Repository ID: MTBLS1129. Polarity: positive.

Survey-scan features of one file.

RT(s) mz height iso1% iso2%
24 542.372 4.0e4 25 -
24 386.244 3.7e4 - -
24 429.258 3.6e4 - -
24 541.305 3.5e4 - -
24 418.267 3.4e4 23 -
24 188.129 3.2e4 - -
24 486.284 3.1e4 37 60
24 461.273 2.8e4 - -
25 204.126 1.4e6 7 1
26 177.958 5.2e4 - -
31 214.920 8.9e5 - -
31 84.960 8.5e5 - -
31 298.046 9.4e4 - -
31 97.992 7.4e4 - -
31 241.982 3.0e4 - -
31 273.957 2.8e4 - -
32 152.058 2.2e5 5 -
32 174.040 6.9e4 - -
33 174.992 8.7e4 4 -
33 219.020 6.7e4 - -
34 169.037 5.3e4 - -
34 188.024 3.4e4 - -
34 204.126 1.1e6 7 1
34 123.056 8.6e5 4 -
35 133.033 1.8e5 5 4
35 150.059 7.8e4 5 -
36 137.048 3.0e6 6 -
36 159.030 2.0e5 - -
36 220.999 1.2e5 7 2
36 119.035 5.6e4 - -
36 137.320 4.9e4 - -
41 153.041 1.3e5 4 -
41 348.070 3.6e4 11 -
45 202.180 9.1e4 10 -
49 261.061 8.2e4 7 -
50 329.028 5.0e4 12 -
50 152.057 2.8e4 - -
51 267.059 1.4e5 8 -
52 136.078 3.9e5 6 -
52 165.057 2.7e5 8 -
52 123.046 1.5e5 6 -
52 119.050 1.3e5 7 -
52 147.045 1.0e5 8 1
52 91.054 3.6e4 8 -
52 182.081 2.4e5 8 1
52 266.033 5.6e4 - -
52 95.050 3.7e4 6 -
55 132.102 3.0e4 - -
58 176.038 4.2e4 - -
60 347.149 2.9e4 15 4
60 216.056 8.2e4 6 -
60 132.102 8.1e4 7 -
60 86.098 3.8e4 6 -
60 432.239 3.7e4 15 -
60 301.143 3.5e4 - -
61 214.920 8.8e5 4 -
61 84.960 8.3e5 - -
61 186.925 1.8e5 - -
61 298.045 9.1e4 - -
61 316.056 3.5e4 - -
63 307.084 5.0e4 24 -
78 218.142 3.0e4 10 -
88 306.081 8.7e4 - -
88 152.058 3.0e5 5 -
88 284.099 4.7e4 - -
88 574.161 5.9e4 18 4
89 137.047 5.6e5 4 -
89 559.150 3.0e5 17 3
89 353.041 3.2e4 13 -
89 291.070 3.5e5 9 1
89 307.045 9.6e4 9 6
91 214.920 8.3e5 - -
91 84.960 8.0e5 - -
91 97.992 6.8e4 - -
91 599.087 4.4e4 - -
92 214.090 6.5e4 - -
103 143.998 1.8e5 3 -
105 128.019 2.8e4 - -
106 188.066 3.6e4 - -
106 137.046 3.4e4 6 -
106 275.077 3.3e4 - -
108 125.987 1.2e5 - -
109 439.180 2.8e4 17 -
109 412.256 2.9e4 21 7
111 351.164 3.7e4 31 -
114 120.082 2.6e6 10 -
114 103.055 5.6e5 6 -
114 166.086 4.4e5 8 1
114 369.110 7.5e4 15 -
114 250.038 7.4e4 11 -
114 118.066 6.7e4 - -
114 95.049 6.6e4 5 -
114 120.336 4.4e4 - -
114 149.059 3.3e4 10 -
114 102.046 3.0e4 - -
116 320.096 1.3e5 10 -
116 367.149 5.6e4 17 -
116 357.248 5.3e4 16 -
116 244.165 4.6e4 11 -
117 472.281 8.3e4 48 -
117 483.275 4.8e4 45 -
118 488.235 4.0e4 17 -
119 509.221 2.8e4 45 -
120 386.192 3.1e4 55 -
121 364.877 2.4e5 54 -
121 546.806 7.1e4 54 -
121 214.920 8.6e5 4 -
121 84.960 8.2e5 - -
121 298.045 6.8e4 - -
121 329.165 3.5e4 39 -
124 295.129 5.2e4 12 -
125 360.201 5.9e4 57 -
126 172.073 7.4e5 5 1
126 128.044 1.6e5 - -
127 217.104 8.9e4 7 -
127 512.237 6.5e4 - -
127 511.987 6.1e4 63 -
128 230.141 5.3e4 - -
128 367.704 3.8e4 30 -
129 406.200 4.7e4 36 -
129 247.128 4.2e4 9 -
131 243.133 7.3e4 - -
131 419.217 3.0e4 54 -
132 408.885 1.9e5 62 -
132 612.819 7.0e4 56 -
132 592.311 4.1e4 27 10
132 296.661 3.8e4 11 8
133 403.557 3.0e4 59 -
133 232.154 1.4e5 11 -
134 365.213 5.3e4 34 -
135 302.195 3.4e4 - -
138 425.726 5.6e4 46 -
138 425.978 4.8e4 - -
138 567.299 3.3e4 87 -
138 261.130 5.6e4 10 -
138 298.097 3.1e4 14 -
138 400.464 3.5e4 44 -
138 400.718 3.2e4 - -
139 375.188 5.6e4 14 -
140 485.358 4.8e4 26 -
140 188.071 1.9e6 9 1
140 146.060 2.9e5 7 -
140 144.081 1.5e5 9 -
140 118.066 1.4e5 7 -
140 170.060 6.3e4 10 -
140 205.097 5.2e4 10 -
140 470.331 4.4e4 23 -
140 143.073 3.7e4 - -
140 159.092 3.6e4 - -
140 117.058 3.3e4 - -
140 132.081 3.0e4 11 -
140 188.318 2.9e4 - -
142 734.300 6.8e4 28 9
143 386.629 3.5e4 32 -
143 143.997 6.7e4 - -
146 464.569 3.2e4 85 -
146 475.917 6.2e4 78 -
147 305.158 3.1e4 15 -
149 458.583 1.1e5 65 -
149 687.371 4.5e4 68 -
149 333.878 2.9e4 47 -
151 269.126 8.1e4 14 -
151 188.070 3.6e4 - -
151 214.920 9.6e5 - -
151 84.960 8.2e5 - -
152 380.221 4.8e4 42 -
153 349.185 3.3e4 - -
154 375.670 4.8e4 34 -
155 463.910 2.0e5 72 -
155 695.357 8.9e4 67 -
155 372.220 3.9e4 40 -
155 559.354 4.8e4 25 -
156 246.170 5.0e4 12 -
156 428.903 3.8e4 75 -
156 642.851 3.4e4 75 -
157 652.804 4.3e4 63 -
157 709.937 3.6e4 - -
157 710.077 3.3e4 - -
157 316.212 1.9e5 13 -
157 367.539 6.7e4 54 -
157 550.806 4.6e4 17 -
158 477.239 3.8e4 55 -
159 461.752 4.4e4 50 -
159 402.697 5.8e4 40 -
161 401.224 3.6e4 56 -
161 585.829 2.9e4 61 -
162 433.576 4.0e4 75 -
162 649.858 3.6e4 75 -
164 516.307 3.5e4 50 -
164 578.804 8.7e4 59 -
165 690.349 2.9e4 32 -
165 619.301 2.8e4 64 -
165 618.556 9.6e4 - -
165 618.308 6.7e4 101 -
165 619.055 3.5e4 - -
166 624.790 4.1e4 63 -
166 599.389 3.2e4 30 -
168 472.775 6.7e4 49 -
170 521.781 6.9e4 70 -
170 631.349 6.8e4 74 -
170 416.258 2.8e4 71 -
171 585.812 9.1e4 58 -
172 568.801 3.9e4 59 -
172 379.537 3.5e4 63 -
172 527.596 3.2e4 77 -
173 501.603 5.7e4 76 -
173 520.803 4.0e4 53 -
175 515.295 1.1e5 51 -
176 572.813 4.8e4 56 -
176 471.259 1.4e5 - -
176 471.010 1.1e5 51 -
176 627.675 7.2e4 104 -
176 471.760 3.2e4 - -
176 468.710 1.5e5 44 -
176 630.357 3.1e4 68 -
177 528.790 4.3e4 60 -
177 400.243 5.0e4 60 -
177 599.851 6.9e4 64 -
177 610.846 3.6e4 61 -
178 503.764 2.8e4 54 -
178 575.810 4.2e4 64 -
178 384.208 3.4e4 64 -
180 555.354 4.1e4 65 -
180 553.297 8.4e4 54 -
181 214.920 9.7e5 - -
181 84.960 8.1e5 - -
181 344.880 1.7e5 - -
181 539.959 1.4e5 92 -
181 809.430 6.7e4 89 -
181 496.280 5.6e4 74 -
184 520.266 6.4e4 84 -
184 779.895 3.0e4 74 -
184 646.835 4.5e4 18 -
184 628.002 3.9e4 87 -
184 540.040 4.2e4 - -
184 539.791 3.3e4 14 -
185 797.449 3.7e4 35 -
186 539.298 1.4e5 87 -
186 808.442 6.5e4 90 -
187 600.347 1.3e5 61 -
187 611.338 3.5e4 64 -
187 726.340 5.5e4 121 -
188 845.917 3.0e4 101 -
188 470.760 2.8e4 61 -
189 559.343 1.1e5 23 4
190 598.287 4.7e4 56 -
190 326.175 4.5e4 42 -
190 182.189 2.9e4 13 -
191 565.292 4.3e4 91 -
195 843.408 3.6e4 8 -
195 843.607 2.9e4 - -
195 843.207 2.8e4 22 -
196 622.347 3.2e4 60 -
197 786.379 3.3e4 87 -
198 299.108 8.0e4 12 -
198 406.653 2.8e4 39 -
199 736.381 3.2e4 81 -
200 608.972 4.0e4 94 -
203 942.391 3.3e4 91 -
204 707.870 2.9e4 80 -
211 214.920 8.8e5 4 -
211 84.960 7.4e5 - -
213 218.212 4.7e4 11 -
216 706.874 6.2e4 82 -
216 714.856 3.8e4 79 -
216 476.908 3.0e4 72 -
216 613.342 2.9e4 62 -
216 695.882 1.0e5 73 -
217 233.077 4.3e4 10 -
219 456.186 3.5e4 43 -
228 385.147 3.4e4 14 -
228 505.724 5.0e4 44 -
241 214.920 8.7e5 4 -
241 84.960 7.4e5 - -
241 298.045 4.0e4 - -
242 716.199 3.0e4 - -
243 576.570 2.9e4 - -
243 585.371 3.7e4 - -
243 727.205 3.0e4 49 -
243 586.361 2.8e4 - -
243 585.576 2.8e4 - -
243 594.180 4.0e4 - -
243 595.168 3.5e4 - -
243 594.381 3.5e4 - -
243 738.214 3.4e4 81 -
243 593.976 2.9e4 - -
243 602.984 5.4e4 - -
243 603.775 3.2e4 - -
244 603.976 4.3e4 - -
244 603.185 4.2e4 - -
244 749.219 3.9e4 47 -
244 604.177 3.4e4 - -
244 602.783 3.2e4 - -
244 611.788 6.1e4 - -
244 612.778 5.3e4 39 -
244 611.989 4.9e4 - -
244 760.229 4.0e4 47 -
244 611.589 3.9e4 - -
244 612.981 3.8e4 - -
244 612.581 3.7e4 - -
244 760.477 3.4e4 - -
244 612.191 2.8e4 - -
244 620.594 7.7e4 - -
244 621.583 5.9e4 46 -
244 620.797 5.9e4 - -
244 621.787 4.6e4 - -
244 620.392 4.5e4 - -
244 621.387 4.3e4 - -
244 771.235 4.1e4 48 -
244 612.576 3.2e4 43 -
244 620.994 3.0e4 - -
245 630.593 4.5e4 - -
245 608.934 3.4e4 - -
245 609.132 2.8e4 - -
245 629.401 7.9e4 - -
245 629.598 6.5e4 - -
245 630.388 5.7e4 44 -
245 629.198 4.6e4 - -
245 782.238 4.5e4 50 -
245 630.192 4.3e4 - -
245 629.802 3.8e4 - -
245 783.479 2.9e4 47 -
245 638.206 7.9e4 - -
245 638.408 6.7e4 - -
245 639.194 6.1e4 41 -
245 793.248 4.8e4 52 -
245 638.004 4.5e4 - -
245 639.397 4.4e4 52 -
245 638.997 4.3e4 - -
245 638.604 3.7e4 - -
245 794.486 2.9e4 53 -
246 647.010 7.6e4 - -
246 647.211 7.1e4 - -
246 648.002 5.9e4 - -
246 804.252 5.0e4 51 -
246 648.201 4.8e4 - -
246 646.808 4.5e4 - -
246 804.505 4.3e4 - -
246 647.800 4.1e4 47 -
246 655.817 7.9e4 - -
246 815.258 5.2e4 54 -
246 657.004 4.5e4 46 -
246 656.606 4.2e4 45 -
246 656.217 4.2e4 - -
246 647.411 3.9e4 - -
246 816.498 3.3e4 - -
246 805.493 3.3e4 56 -
246 549.518 3.3e4 38 -
246 550.176 2.9e4 105 -
246 549.687 2.8e4 - -
246 664.620 8.5e4 - -
246 656.018 7.1e4 - -
246 656.806 5.8e4 44 -
246 665.812 5.2e4 - -
246 664.419 4.9e4 - -
246 655.615 4.6e4 - -
246 665.021 3.9e4 - -
246 550.342 3.4e4 68 -
247 664.820 7.2e4 - -
247 665.612 6.9e4 - -
247 826.266 5.5e4 53 -
247 665.412 4.3e4 - -
247 557.683 4.3e4 51 -
247 673.225 4.1e4 - -
247 556.855 3.2e4 68 -
247 827.503 3.2e4 56 -
247 557.518 3.0e4 122 -
247 564.028 3.0e4 127 -
247 666.013 3.0e4 33 -
247 826.015 2.8e4 160 -
247 673.427 7.7e4 - -
247 673.628 6.7e4 - -
247 674.415 6.1e4 43 -
247 674.616 5.0e4 46 -
247 565.021 4.9e4 55 -
247 564.193 4.7e4 66 -
247 837.272 4.5e4 61 -
247 848.280 4.2e4 65 -
247 673.830 4.0e4 - -
247 674.216 4.0e4 45 -
247 838.512 3.1e4 53 -
247 683.624 2.9e4 - -
247 682.228 7.1e4 - -
247 682.431 6.5e4 - -
247 571.531 6.0e4 - -
247 683.222 5.5e4 43 -
247 572.356 5.2e4 62 -
247 571.698 5.2e4 - -
247 683.423 4.8e4 - -
247 572.189 4.4e4 100 -
247 573.186 4.0e4 33 29
247 682.633 3.7e4 - -
247 682.029 3.7e4 - -
247 683.021 3.5e4 46 -
247 564.853 3.3e4 140 -
247 849.514 3.1e4 59 -
247 848.025 2.9e4 148 -
248 691.036 6.0e4 - -
248 691.236 5.8e4 - -
248 579.692 5.7e4 39 -
